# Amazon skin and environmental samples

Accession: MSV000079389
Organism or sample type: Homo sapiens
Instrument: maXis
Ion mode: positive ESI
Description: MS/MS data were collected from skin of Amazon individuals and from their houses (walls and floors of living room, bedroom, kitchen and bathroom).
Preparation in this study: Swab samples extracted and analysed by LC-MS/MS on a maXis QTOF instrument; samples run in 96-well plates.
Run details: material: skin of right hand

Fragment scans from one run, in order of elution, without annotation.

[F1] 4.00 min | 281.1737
BEGIN PEAKS
281.1696 [100]
175.1120 [56]
127.1140 [54]
262.1527 [51]
155.1067 [44]
263.1667 [41]
137.0949 [37]
246.1606 [34]
245.1552 [34]
97.0937 [32]
107.0863 [31]
174.1470 [30]
177.0892 [29]
226.0541 [27]
135.0435 [27]
238.1472 [26]
263.1322 [26]
224.1678 [26]
END PEAKS

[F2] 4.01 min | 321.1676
BEGIN PEAKS
321.1668 [100]
97.0662 [22]
123.0829 [20]
277.1753 [18]
305.1752 [17]
197.0773 [16]
303.1109 [15]
203.0759 [13]
141.0957 [13]
121.0402 [12]
123.0454 [12]
228.1049 [12]
276.0940 [12]
188.1493 [12]
287.1611 [12]
147.1167 [11]
175.0970 [11]
251.1458 [11]
END PEAKS

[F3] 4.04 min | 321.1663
BEGIN PEAKS
321.1676 [100]
319.1904 [45]
107.0852 [43]
123.0807 [40]
302.1727 [35]
130.0661 [33]
237.1222 [32]
178.0408 [30]
278.1593 [30]
156.1071 [30]
303.2369 [30]
140.1480 [29]
262.1332 [29]
207.1413 [28]
105.0707 [28]
155.1084 [28]
159.1129 [28]
255.0965 [28]
END PEAKS

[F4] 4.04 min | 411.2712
BEGIN PEAKS
409.2541 [100]
409.2148 [85]
170.0480 [70]
191.1418 [61]
254.1065 [58]
193.1224 [52]
80.0532 [50]
375.2557 [48]
253.1099 [47]
393.2162 [47]
143.1052 [43]
377.2270 [43]
111.0779 [42]
334.1588 [40]
181.0885 [40]
207.1390 [40]
177.1189 [38]
191.1088 [38]
END PEAKS

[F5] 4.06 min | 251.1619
BEGIN PEAKS
170.0479 [100]
251.1617 [72]
153.0209 [39]
177.1025 [38]
125.1064 [16]
184.1537 [12]
195.0421 [12]
101.0953 [9]
128.0250 [8]
175.1123 [7]
142.1353 [7]
214.1149 [6]
167.1279 [6]
183.1006 [6]
201.1866 [6]
153.0938 [6]
100.1145 [6]
132.9584 [5]
END PEAKS

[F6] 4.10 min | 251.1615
BEGIN PEAKS
251.1624 [100]
170.0485 [38]
142.1361 [15]
177.1005 [13]
153.0199 [11]
233.1468 [10]
101.0944 [9]
128.0237 [9]
184.1548 [9]
199.0669 [7]
109.1036 [7]
107.0880 [6]
115.0809 [6]
136.1152 [6]
205.1604 [6]
156.0848 [6]
137.0563 [6]
167.0583 [6]
END PEAKS

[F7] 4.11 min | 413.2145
BEGIN PEAKS
413.2124 [100]
379.2400 [24]
193.1252 [18]
293.2109 [17]
377.2375 [17]
179.1090 [16]
169.0979 [15]
99.0457 [14]
189.1324 [14]
151.0785 [14]
165.0892 [14]
411.2674 [13]
125.0952 [13]
123.0795 [13]
367.1747 [13]
395.2059 [12]
123.0451 [12]
377.1986 [12]
END PEAKS

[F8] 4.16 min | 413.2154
BEGIN PEAKS
413.2114 [100]
123.0783 [52]
125.0965 [43]
411.2047 [42]
227.1275 [40]
143.1056 [39]
397.2191 [38]
219.1422 [34]
411.2715 [34]
107.0873 [33]
279.1486 [32]
393.2243 [30]
161.1339 [28]
299.1625 [27]
370.2530 [27]
393.2919 [27]
93.0695 [26]
223.1689 [26]
END PEAKS

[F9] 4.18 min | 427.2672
BEGIN PEAKS
427.2668 [100]
125.0946 [92]
391.2558 [71]
141.0928 [62]
211.1275 [59]
227.1660 [55]
279.0523 [52]
95.0478 [50]
99.0449 [49]
151.0737 [48]
137.0969 [48]
251.1620 [48]
127.0763 [46]
425.2577 [46]
107.0878 [43]
155.1053 [43]
275.1307 [43]
153.0915 [41]
END PEAKS

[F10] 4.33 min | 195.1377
BEGIN PEAKS
159.1146 [100]
177.1281 [95]
178.1353 [95]
117.0716 [90]
160.1218 [88]
195.1394 [87]
107.0841 [86]
185.0913 [84]
164.0933 [74]
140.0492 [71]
135.1180 [70]
136.0572 [69]
105.0704 [67]
176.0859 [67]
97.0682 [66]
113.1017 [66]
168.1702 [65]
179.0796 [65]
END PEAKS

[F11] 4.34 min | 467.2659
BEGIN PEAKS
467.2640 [100]
465.2459 [43]
465.2722 [27]
449.2732 [26]
155.1028 [17]
267.1583 [16]
133.1029 [15]
387.2336 [15]
157.1245 [15]
293.2102 [15]
388.2354 [13]
99.0442 [13]
126.0964 [12]
211.0973 [12]
367.2126 [12]
128.1159 [11]
389.2358 [11]
450.2604 [11]
END PEAKS

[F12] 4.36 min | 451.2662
BEGIN PEAKS
451.2660 [100]
449.2520 [38]
433.2595 [15]
251.1233 [11]
309.1616 [11]
335.1815 [9]
165.0930 [6]
223.1302 [6]
349.2029 [5]
415.2566 [5]
227.1263 [5]
167.1051 [5]
333.1590 [4]
434.2558 [4]
139.0722 [4]
435.3311 [4]
279.1019 [4]
251.1692 [4]
END PEAKS

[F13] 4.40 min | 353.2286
BEGIN PEAKS
353.2286 [100]
351.2121 [21]
223.1360 [14]
335.1852 [13]
334.2058 [12]
250.0759 [12]
317.1750 [12]
319.2256 [10]
335.2195 [10]
99.0472 [10]
284.0457 [9]
211.0654 [9]
161.0969 [9]
239.2116 [9]
337.1781 [9]
204.0967 [9]
164.1169 [9]
207.1385 [9]
END PEAKS

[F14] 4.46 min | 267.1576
BEGIN PEAKS
267.1558 [100]
165.0880 [18]
125.0916 [16]
109.0309 [13]
217.1218 [11]
194.8816 [11]
249.1458 [11]
203.1322 [10]
194.1156 [9]
201.0267 [9]
127.1120 [9]
137.0935 [9]
231.0602 [9]
119.0854 [9]
196.0935 [9]
248.0992 [9]
259.1324 [9]
167.1096 [9]
END PEAKS

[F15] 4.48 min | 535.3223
BEGIN PEAKS
535.3209 [100]
533.3055 [65]
517.3111 [18]
335.1847 [12]
351.2094 [12]
293.1705 [11]
361.1928 [10]
500.3181 [10]
249.1382 [10]
309.1611 [10]
163.1103 [10]
519.2763 [10]
306.1453 [10]
289.1831 [10]
348.9060 [9]
263.1239 [9]
221.1548 [8]
484.2245 [8]
END PEAKS

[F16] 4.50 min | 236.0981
BEGIN PEAKS
236.0986 [100]
147.1048 [41]
111.0853 [35]
195.1010 [35]
109.0642 [34]
214.0976 [30]
98.1092 [30]
175.1428 [29]
125.0915 [28]
103.0556 [28]
160.0515 [27]
199.1006 [27]
209.0487 [26]
214.0394 [26]
192.1300 [25]
227.0582 [25]
151.0566 [24]
153.0201 [24]
END PEAKS

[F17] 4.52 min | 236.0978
BEGIN PEAKS
236.0987 [100]
204.1081 [22]
189.1105 [17]
227.0587 [17]
197.0775 [14]
97.9595 [14]
121.0731 [13]
205.1120 [13]
171.0999 [13]
177.0527 [13]
193.1232 [13]
161.0893 [12]
176.0621 [12]
191.1446 [12]
179.0929 [12]
97.1015 [12]
175.1453 [12]
149.1299 [11]
END PEAKS

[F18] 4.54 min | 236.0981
BEGIN PEAKS
236.0988 [100]
165.0215 [30]
97.1022 [26]
195.1452 [26]
209.0505 [25]
227.0559 [23]
171.1074 [21]
217.1548 [21]
213.0485 [17]
215.1022 [17]
191.0312 [17]
210.0544 [17]
192.1313 [16]
136.0456 [16]
189.1108 [16]
160.0664 [16]
214.1032 [15]
219.1772 [15]
END PEAKS

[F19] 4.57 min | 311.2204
BEGIN PEAKS
293.2101 [100]
311.2193 [77]
127.1120 [52]
183.0994 [49]
275.1656 [49]
151.1113 [49]
193.1204 [44]
97.0643 [44]
309.1654 [43]
99.0460 [42]
294.2134 [42]
284.1530 [40]
309.2041 [40]
275.2012 [39]
139.1130 [38]
161.1347 [36]
179.1121 [35]
111.0790 [35]
END PEAKS

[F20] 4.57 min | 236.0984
BEGIN PEAKS
236.0994 [100]
209.0485 [74]
227.0569 [56]
190.0878 [43]
166.0909 [42]
159.1171 [41]
181.0591 [39]
121.0665 [38]
173.0964 [36]
175.1190 [36]
205.0180 [35]
107.0862 [35]
193.1231 [35]
209.0772 [34]
161.1372 [33]
201.0831 [32]
150.0977 [32]
119.0862 [31]
END PEAKS

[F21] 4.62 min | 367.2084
BEGIN PEAKS
367.2083 [100]
365.1832 [74]
365.2104 [67]
99.0843 [51]
307.1956 [50]
123.0807 [48]
107.0845 [46]
349.2003 [41]
295.0944 [36]
360.1958 [34]
185.1400 [33]
362.1756 [33]
267.1623 [33]
125.1030 [32]
190.1371 [32]
331.2293 [31]
215.1343 [31]
161.1336 [31]
END PEAKS

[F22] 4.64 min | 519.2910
BEGIN PEAKS
519.2921 [100]
517.2700 [45]
517.3095 [33]
517.2336 [25]
481.3532 [25]
133.0860 [23]
125.1005 [21]
146.0921 [21]
175.0908 [20]
501.2458 [19]
163.1101 [19]
191.1050 [19]
243.1558 [18]
516.2836 [18]
373.1854 [18]
219.1008 [17]
459.2732 [17]
135.0920 [16]
END PEAKS

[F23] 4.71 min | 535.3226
BEGIN PEAKS
533.3022 [100]
535.3202 [99]
335.1807 [15]
379.2047 [14]
177.1083 [12]
267.1577 [12]
127.0739 [12]
499.3023 [12]
515.2990 [12]
303.1414 [11]
475.2616 [11]
517.2835 [11]
533.3771 [11]
207.1305 [10]
377.1834 [10]
393.2229 [10]
381.2062 [10]
515.2527 [10]
END PEAKS

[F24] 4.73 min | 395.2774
BEGIN PEAKS
377.2700 [100]
125.0950 [98]
393.2314 [89]
395.2722 [80]
189.1286 [78]
207.1376 [75]
209.1521 [74]
167.1133 [68]
295.2256 [67]
101.0612 [67]
359.2150 [58]
155.1046 [56]
163.1116 [51]
379.2003 [49]
169.1194 [48]
341.2502 [48]
151.0761 [48]
378.2734 [44]
END PEAKS

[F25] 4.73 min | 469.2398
BEGIN PEAKS
469.2393 [100]
467.2589 [54]
281.1333 [36]
324.2180 [28]
227.1278 [28]
433.2555 [27]
454.3186 [24]
260.1351 [24]
201.1226 [23]
333.1638 [23]
303.1852 [21]
110.1047 [21]
451.7493 [21]
351.1569 [21]
431.2467 [20]
175.1131 [20]
233.1622 [20]
133.0674 [19]
END PEAKS

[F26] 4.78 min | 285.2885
BEGIN PEAKS
285.2893 [100]
240.2319 [82]
241.2368 [24]
264.1448 [6]
245.1771 [4]
183.1721 [4]
231.1718 [4]
283.1202 [3]
263.1068 [3]
END PEAKS

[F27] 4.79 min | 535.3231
BEGIN PEAKS
535.3215 [100]
533.3066 [41]
333.2035 [13]
497.2680 [12]
519.3303 [12]
97.1010 [11]
307.1517 [10]
293.1725 [9]
517.2978 [9]
309.2067 [8]
513.3057 [8]
393.2230 [8]
256.1378 [8]
532.3185 [8]
387.2502 [8]
291.1576 [8]
190.1014 [7]
379.2032 [7]
END PEAKS

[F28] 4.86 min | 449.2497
BEGIN PEAKS
449.2504 [100]
447.2365 [37]
245.1344 [34]
433.2753 [33]
261.1449 [31]
447.2649 [30]
275.1963 [24]
155.1027 [23]
241.1456 [22]
431.2548 [22]
307.1499 [21]
145.1054 [20]
125.0924 [20]
133.0630 [19]
267.1527 [19]
266.2144 [18]
415.0661 [17]
291.1506 [16]
END PEAKS

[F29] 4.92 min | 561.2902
BEGIN PEAKS
227.1261 [100]
561.2865 [71]
387.2049 [63]
401.2190 [60]
559.3196 [60]
383.1998 [53]
373.1841 [48]
543.2804 [48]
282.2191 [44]
526.2731 [42]
143.1095 [42]
171.1032 [42]
279.1667 [39]
543.3733 [39]
99.0438 [37]
125.0982 [37]
214.1206 [35]
506.3736 [34]
END PEAKS

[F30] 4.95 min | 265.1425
BEGIN PEAKS
265.1420 [100]
169.0452 [29]
209.1146 [28]
135.0789 [27]
206.0897 [24]
207.1098 [23]
219.1448 [20]
229.1154 [20]
245.0491 [20]
247.1516 [19]
205.1033 [18]
111.1167 [18]
249.1485 [18]
107.0883 [17]
191.0648 [17]
184.0703 [17]
211.0452 [17]
246.1427 [17]
END PEAKS

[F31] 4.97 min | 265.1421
BEGIN PEAKS
265.1408 [100]
229.1421 [20]
81.0704 [19]
107.0883 [18]
145.1053 [18]
225.1510 [18]
95.0496 [18]
201.0013 [18]
247.1359 [17]
155.1064 [17]
137.1144 [17]
186.1151 [17]
224.1647 [17]
247.1730 [17]
189.1597 [16]
182.0877 [16]
247.2074 [16]
94.0733 [16]
END PEAKS

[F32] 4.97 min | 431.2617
BEGIN PEAKS
227.1256 [100]
413.2543 [81]
125.0974 [55]
245.1387 [51]
243.1582 [46]
415.2847 [46]
429.2568 [43]
415.2558 [37]
412.2768 [34]
179.0662 [34]
203.1123 [29]
395.2823 [28]
219.0536 [27]
99.0823 [26]
233.1196 [25]
352.2596 [25]
294.1764 [24]
253.1442 [24]
END PEAKS

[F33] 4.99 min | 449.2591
BEGIN PEAKS
449.2590 [100]
431.2524 [24]
447.2647 [20]
432.2524 [19]
447.2497 [18]
121.0406 [15]
433.2637 [14]
133.0632 [14]
137.0934 [13]
277.1522 [12]
349.2140 [11]
169.0866 [11]
230.0971 [10]
119.0842 [9]
175.1494 [9]
217.1019 [9]
335.2317 [9]
139.1223 [9]
END PEAKS

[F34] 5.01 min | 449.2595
BEGIN PEAKS
449.2592 [100]
447.2384 [22]
431.2544 [20]
432.2542 [19]
447.2754 [17]
433.2661 [16]
121.0398 [15]
139.1120 [14]
177.1242 [12]
291.6857 [12]
223.0956 [12]
336.2226 [12]
179.1115 [10]
153.0692 [10]
422.7034 [10]
139.0558 [10]
363.2130 [10]
175.0739 [9]
END PEAKS

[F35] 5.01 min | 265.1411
BEGIN PEAKS
265.1423 [100]
249.1830 [26]
206.1183 [20]
165.0880 [18]
150.0904 [16]
263.0805 [16]
195.1064 [15]
225.1153 [15]
147.1168 [15]
161.1045 [15]
221.1359 [15]
177.1215 [14]
223.0796 [14]
152.1115 [13]
231.1387 [13]
230.0971 [13]
248.1336 [13]
201.1677 [13]
END PEAKS

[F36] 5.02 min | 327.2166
BEGIN PEAKS
285.2756 [100]
309.2053 [82]
291.1953 [68]
95.0864 [65]
267.2619 [65]
317.6611 [61]
275.1634 [55]
327.2133 [54]
83.0488 [46]
126.0651 [45]
291.1325 [44]
98.9874 [43]
255.1759 [43]
172.0752 [43]
273.1811 [42]
322.1878 [41]
195.1786 [41]
217.1569 [41]
END PEAKS

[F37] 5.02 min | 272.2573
BEGIN PEAKS
272.2559 [100]
155.1027 [16]
186.0771 [13]
253.1971 [12]
259.1259 [12]
255.1886 [11]
116.0019 [11]
234.9293 [11]
242.1108 [10]
217.1892 [10]
215.1343 [10]
253.1190 [9]
115.0766 [9]
226.1455 [9]
228.1591 [9]
137.0958 [9]
254.2399 [9]
104.0739 [9]
END PEAKS

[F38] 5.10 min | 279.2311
BEGIN PEAKS
279.2276 [100]
91.0551 [53]
127.1120 [44]
121.1009 [36]
139.1214 [31]
117.0749 [27]
263.1675 [27]
272.1639 [26]
97.1015 [25]
256.0659 [25]
95.0817 [25]
195.0980 [24]
262.1590 [24]
201.1290 [24]
233.2198 [24]
191.1060 [23]
214.1440 [23]
199.0359 [22]
END PEAKS

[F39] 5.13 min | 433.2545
BEGIN PEAKS
133.0656 [100]
433.2548 [61]
297.1316 [48]
298.1373 [24]
279.1210 [13]
134.0695 [10]
431.2424 [10]
415.2860 [8]
375.2085 [7]
241.1464 [6]
129.0560 [6]
281.1306 [6]
171.1038 [6]
151.0817 [6]
205.1273 [5]
416.4765 [5]
95.0864 [5]
211.1340 [5]
END PEAKS

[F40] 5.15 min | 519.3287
BEGIN PEAKS
519.3262 [100]
517.2884 [35]
517.3069 [32]
333.1636 [19]
171.1038 [17]
483.3327 [15]
217.1451 [15]
361.2024 [14]
473.2825 [12]
291.1912 [12]
335.2181 [12]
461.2838 [12]
481.2895 [11]
503.3438 [11]
230.2429 [11]
501.3354 [10]
213.0949 [10]
481.2274 [10]
END PEAKS

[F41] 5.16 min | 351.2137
BEGIN PEAKS
351.2132 [100]
291.1921 [21]
349.1942 [21]
119.0859 [19]
149.0979 [18]
335.2231 [15]
311.1465 [14]
349.2808 [14]
173.1016 [14]
135.1173 [14]
322.6588 [13]
99.0447 [12]
292.2052 [12]
333.2024 [12]
349.2362 [12]
195.1381 [12]
181.0563 [11]
315.2030 [11]
END PEAKS

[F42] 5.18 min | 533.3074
BEGIN PEAKS
533.3091 [100]
531.2884 [40]
227.1264 [34]
267.1551 [30]
361.1989 [27]
531.3574 [27]
184.0765 [26]
251.1633 [21]
435.2718 [21]
474.2617 [20]
305.1410 [20]
388.2388 [18]
530.3628 [18]
515.3014 [18]
307.1486 [17]
499.3353 [17]
513.3646 [16]
478.8187 [16]
END PEAKS

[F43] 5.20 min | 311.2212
BEGIN PEAKS
293.2099 [100]
311.2250 [74]
99.0447 [56]
265.2155 [54]
125.0972 [54]
294.2137 [50]
155.1038 [48]
275.2012 [46]
107.0865 [44]
292.1918 [44]
309.2078 [43]
165.0906 [38]
227.0733 [37]
275.1689 [34]
291.1909 [33]
97.1035 [32]
199.0920 [32]
219.0713 [32]
END PEAKS

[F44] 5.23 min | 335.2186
BEGIN PEAKS
335.2162 [100]
136.0539 [29]
333.1982 [24]
137.0562 [23]
136.1222 [17]
144.1132 [15]
215.1074 [15]
301.2220 [13]
128.0686 [13]
217.0554 [13]
202.0964 [13]
127.0761 [12]
303.1020 [12]
197.1891 [11]
191.1665 [11]
218.1542 [11]
237.1161 [11]
259.1451 [11]
END PEAKS

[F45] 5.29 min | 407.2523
BEGIN PEAKS
407.2518 [100]
389.2403 [43]
405.2267 [29]
191.1472 [27]
390.2482 [24]
121.0380 [22]
177.1268 [18]
79.0567 [17]
127.1119 [16]
332.0524 [16]
405.3019 [16]
391.2402 [15]
342.2717 [15]
405.1149 [15]
133.1055 [15]
276.1667 [14]
341.1875 [14]
192.0609 [14]
END PEAKS

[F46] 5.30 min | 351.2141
BEGIN PEAKS
351.2138 [100]
349.1963 [41]
131.0875 [29]
315.2199 [26]
287.1905 [25]
323.6954 [22]
349.2392 [22]
207.0697 [21]
237.1099 [21]
128.1158 [21]
177.1241 [21]
213.8037 [20]
310.6663 [20]
189.0776 [19]
247.1136 [19]
107.0851 [19]
166.0524 [19]
177.0685 [19]
END PEAKS

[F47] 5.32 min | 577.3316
BEGIN PEAKS
577.3359 [100]
575.3224 [48]
171.1020 [34]
415.2273 [23]
557.3311 [23]
419.2422 [20]
361.1934 [18]
335.1810 [17]
439.2683 [17]
267.1589 [17]
245.1383 [17]
277.2138 [17]
227.1276 [17]
125.0959 [16]
335.2187 [16]
281.1390 [16]
491.2930 [16]
558.3414 [15]
END PEAKS

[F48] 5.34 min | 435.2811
BEGIN PEAKS
435.2758 [100]
121.0409 [25]
433.2570 [23]
202.1057 [14]
417.2730 [14]
264.2134 [11]
122.0484 [11]
417.3302 [11]
401.2217 [10]
418.2827 [10]
433.2164 [10]
264.0228 [10]
383.2941 [10]
85.0691 [9]
367.1824 [9]
275.1830 [9]
432.2393 [9]
306.1634 [9]
END PEAKS

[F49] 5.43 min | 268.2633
BEGIN PEAKS
268.2631 [100]
245.0927 [8]
236.0908 [5]
160.0433 [5]
97.1004 [5]
135.1150 [4]
169.0537 [3]
170.0522 [3]
115.0382 [3]
133.1051 [3]
172.0778 [3]
231.1266 [3]
254.0919 [3]
131.0875 [3]
181.0885 [3]
191.1033 [3]
83.0858 [3]
119.0884 [3]
END PEAKS

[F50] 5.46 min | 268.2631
BEGIN PEAKS
268.2628 [100]
251.1953 [44]
169.0891 [44]
155.1001 [38]
210.1277 [38]
95.0864 [37]
216.1472 [37]
209.1202 [36]
217.1978 [36]
85.1002 [36]
258.1218 [35]
183.1462 [34]
165.1262 [33]
248.1272 [33]
83.0857 [32]
255.1313 [32]
181.0964 [31]
228.0839 [31]
END PEAKS

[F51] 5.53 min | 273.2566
BEGIN PEAKS
147.1147 [100]
273.2559 [74]
203.1789 [54]
123.1189 [52]
149.0956 [52]
149.1325 [50]
163.1495 [50]
97.1053 [48]
256.1068 [48]
171.1035 [46]
79.0548 [45]
132.0793 [44]
148.1262 [43]
171.0723 [43]
178.0617 [43]
146.1223 [43]
263.1315 [42]
123.0783 [41]
END PEAKS

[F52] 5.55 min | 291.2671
BEGIN PEAKS
291.2666 [100]
149.1323 [99]
123.1188 [68]
193.1210 [63]
274.1790 [56]
109.1009 [52]
215.1806 [50]
273.2576 [49]
211.2044 [48]
91.0550 [44]
254.2173 [44]
276.1565 [43]
159.0863 [43]
205.1254 [43]
183.1057 [42]
190.1341 [42]
218.1068 [42]
135.1176 [41]
END PEAKS

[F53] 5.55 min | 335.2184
BEGIN PEAKS
335.2158 [100]
299.2087 [16]
124.0906 [15]
296.7218 [14]
158.0803 [13]
272.1963 [13]
161.1370 [12]
218.1127 [12]
202.0933 [12]
199.1310 [12]
289.1949 [12]
333.2015 [11]
319.2235 [11]
111.1186 [11]
151.1150 [11]
268.1052 [11]
285.1017 [11]
109.0660 [10]
END PEAKS

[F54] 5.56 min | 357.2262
BEGIN PEAKS
355.2666 [100]
177.1239 [73]
337.2472 [66]
355.2393 [55]
239.1682 [51]
329.0647 [51]
237.0760 [49]
315.1533 [48]
123.0775 [47]
129.1280 [45]
135.0825 [45]
219.1033 [45]
153.0887 [44]
175.1029 [44]
183.1352 [44]
265.1996 [44]
219.1710 [42]
107.0864 [42]
END PEAKS

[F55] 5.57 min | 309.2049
BEGIN PEAKS
291.1909 [100]
273.1863 [87]
293.2085 [74]
137.0979 [69]
292.2006 [63]
179.1084 [59]
309.2018 [53]
245.1908 [51]
137.0560 [50]
256.1451 [50]
275.1959 [47]
163.0760 [45]
193.1224 [40]
207.1353 [39]
249.1082 [39]
95.0863 [38]
133.0981 [38]
265.1706 [38]
END PEAKS

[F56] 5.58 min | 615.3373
BEGIN PEAKS
227.1289 [100]
597.3248 [71]
373.2342 [70]
612.3630 [69]
613.3547 [63]
579.3161 [62]
331.1849 [60]
427.2269 [58]
615.3304 [56]
293.2050 [49]
581.3208 [47]
511.3539 [46]
253.1474 [45]
549.3604 [45]
165.0597 [44]
305.1436 [44]
296.1126 [44]
105.0733 [43]
END PEAKS

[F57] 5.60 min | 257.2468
BEGIN PEAKS
257.2449 [100]
145.1268 [38]
97.1073 [35]
153.0912 [35]
121.1057 [35]
177.1584 [35]
237.1098 [34]
221.1475 [31]
238.1855 [31]
165.1594 [30]
195.0979 [28]
239.1991 [28]
95.0863 [27]
143.0839 [26]
239.1443 [26]
117.0920 [26]
188.1492 [26]
181.1606 [25]
END PEAKS

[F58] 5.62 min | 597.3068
BEGIN PEAKS
337.2715 [100]
595.3092 [34]
338.2770 [26]
311.1277 [11]
145.1216 [10]
171.0986 [9]
321.2462 [8]
348.6606 [7]
169.1109 [7]
178.1707 [7]
545.3679 [7]
268.1250 [7]
407.2078 [7]
577.3826 [7]
365.2200 [7]
177.0900 [7]
196.1073 [7]
209.1183 [7]
END PEAKS

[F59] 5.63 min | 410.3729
BEGIN PEAKS
410.3723 [100]
376.3168 [46]
408.1920 [43]
163.1167 [35]
135.0797 [34]
393.2590 [26]
393.3434 [24]
350.3356 [23]
164.0015 [23]
322.3161 [23]
392.2411 [23]
392.2701 [23]
349.2622 [22]
125.0582 [21]
286.1403 [21]
162.9974 [20]
317.2075 [20]
238.1703 [20]
END PEAKS

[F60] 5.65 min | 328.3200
BEGIN PEAKS
328.3204 [100]
95.0858 [13]
326.3384 [13]
243.2816 [11]
293.2019 [10]
277.2184 [9]
309.2410 [8]
185.1048 [8]
221.1063 [8]
125.0954 [8]
137.1410 [8]
295.2350 [8]
248.1335 [7]
312.3201 [7]
137.1007 [7]
168.1031 [7]
243.1698 [7]
247.1761 [7]
END PEAKS

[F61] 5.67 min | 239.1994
BEGIN PEAKS
203.1790 [100]
95.0850 [92]
123.1152 [85]
97.1007 [75]
81.0685 [73]
133.0989 [72]
87.0480 [62]
111.1130 [61]
119.0851 [61]
204.1165 [59]
221.1912 [56]
239.2027 [54]
109.1047 [52]
165.1313 [52]
83.0495 [50]
172.0966 [50]
145.1005 [49]
139.1148 [46]
END PEAKS

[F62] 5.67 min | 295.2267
BEGIN PEAKS
295.2241 [100]
277.2169 [86]
121.1014 [79]
277.1441 [71]
261.0977 [61]
153.0913 [57]
157.0905 [53]
293.2937 [51]
111.0822 [51]
262.1202 [51]
241.1966 [49]
129.0559 [48]
135.1194 [48]
206.1552 [48]
133.1014 [46]
95.0844 [45]
109.1007 [45]
169.1201 [45]
END PEAKS

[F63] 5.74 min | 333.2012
BEGIN PEAKS
333.2023 [100]
331.1855 [22]
121.0991 [19]
93.0693 [19]
165.1261 [16]
311.1987 [15]
178.1201 [13]
295.1554 [12]
127.1162 [12]
326.2287 [11]
312.1358 [11]
107.0860 [11]
171.1003 [11]
145.1027 [11]
282.2488 [11]
289.2287 [11]
264.1687 [10]
313.2292 [10]
END PEAKS

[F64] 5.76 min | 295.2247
BEGIN PEAKS
295.2254 [100]
277.2171 [90]
293.2112 [55]
165.0164 [46]
278.2179 [45]
133.1023 [30]
119.0839 [28]
213.1150 [28]
95.0880 [28]
279.1959 [24]
111.0837 [22]
125.1359 [21]
107.0894 [20]
98.1050 [20]
100.0881 [20]
187.1224 [20]
83.0893 [19]
195.1339 [19]
END PEAKS

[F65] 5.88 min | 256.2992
BEGIN PEAKS
256.2991 [100]
239.2000 [14]
191.1763 [14]
95.0881 [12]
219.2078 [11]
125.0959 [10]
219.1770 [8]
230.2024 [8]
211.2068 [8]
171.1367 [6]
137.1398 [6]
230.1481 [6]
115.0725 [6]
99.0842 [6]
219.1358 [6]
229.1943 [6]
225.7837 [5]
153.1650 [5]
END PEAKS

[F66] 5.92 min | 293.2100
BEGIN PEAKS
293.2085 [100]
170.1131 [16]
107.0847 [13]
85.1039 [11]
221.0974 [10]
204.9922 [10]
245.0925 [10]
230.1452 [10]
285.6998 [10]
179.1077 [9]
111.0475 [9]
172.0974 [9]
125.0559 [9]
119.0883 [8]
135.0780 [8]
209.1174 [8]
84.0872 [8]
133.0706 [8]
END PEAKS

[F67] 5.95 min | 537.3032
BEGIN PEAKS
537.3032 [100]
267.1576 [19]
535.3300 [18]
165.0944 [16]
503.3210 [16]
147.1156 [16]
285.2263 [16]
535.2885 [15]
193.1231 [14]
142.0822 [12]
146.0961 [12]
280.1689 [12]
519.3020 [12]
123.1182 [11]
375.2787 [11]
329.1803 [11]
535.0131 [11]
534.3755 [11]
END PEAKS

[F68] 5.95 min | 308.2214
BEGIN PEAKS
308.2253 [100]
290.2114 [61]
291.1916 [59]
207.1413 [55]
271.2004 [52]
96.0913 [50]
171.1038 [45]
299.7125 [44]
224.1676 [43]
289.1716 [43]
290.1801 [41]
147.1104 [40]
237.1099 [40]
291.1561 [40]
235.1655 [38]
225.0794 [37]
261.1781 [37]
95.0854 [36]
END PEAKS

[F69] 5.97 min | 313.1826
BEGIN PEAKS
313.1819 [100]
293.2053 [74]
295.2231 [44]
279.2393 [43]
185.0278 [42]
253.2616 [39]
95.0877 [38]
149.0593 [38]
139.1096 [36]
294.2122 [34]
113.1004 [33]
107.0894 [31]
295.1658 [31]
125.0581 [29]
311.1966 [28]
87.1110 [27]
251.2390 [27]
221.1771 [26]
END PEAKS

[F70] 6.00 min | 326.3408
BEGIN PEAKS
326.3423 [100]
285.2795 [17]
311.3179 [10]
265.2489 [10]
109.1027 [9]
187.1550 [9]
267.2681 [9]
137.0979 [8]
309.1958 [8]
81.0756 [8]
158.1128 [8]
292.1777 [8]
195.0061 [8]
143.0624 [8]
296.2932 [7]
102.0627 [7]
251.1360 [7]
97.1013 [7]
END PEAKS

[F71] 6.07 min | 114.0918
BEGIN PEAKS
114.0916 [100]
90.9450 [5]
END PEAKS

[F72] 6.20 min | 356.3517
BEGIN PEAKS
356.3516 [100]
270.3135 [21]
123.1186 [14]
296.2960 [14]
263.2418 [12]
109.1005 [11]
310.3057 [11]
339.2823 [11]
337.2746 [11]
245.2216 [10]
354.3671 [10]
189.1690 [10]
247.2351 [9]
130.0604 [8]
156.1416 [8]
179.1813 [8]
101.0655 [8]
177.1688 [8]
END PEAKS

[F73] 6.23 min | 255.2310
BEGIN PEAKS
111.0767 [100]
163.1466 [87]
219.2086 [81]
228.1511 [76]
237.2202 [76]
177.1609 [70]
123.1180 [66]
232.1004 [63]
240.0945 [63]
95.0881 [62]
173.1406 [62]
214.2193 [60]
109.1004 [58]
155.1395 [57]
236.2134 [57]
87.0775 [55]
227.1537 [54]
234.1463 [53]
END PEAKS

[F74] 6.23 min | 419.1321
BEGIN PEAKS
419.1316 [100]
389.0893 [63]
390.0899 [26]
404.1083 [15]
331.0366 [15]
361.0901 [13]
328.0566 [12]
386.0895 [11]
362.0996 [10]
403.2951 [10]
317.0654 [9]
401.3023 [9]
391.0862 [9]
285.0408 [9]
202.1300 [8]
173.0987 [8]
203.1034 [8]
313.0421 [8]
END PEAKS
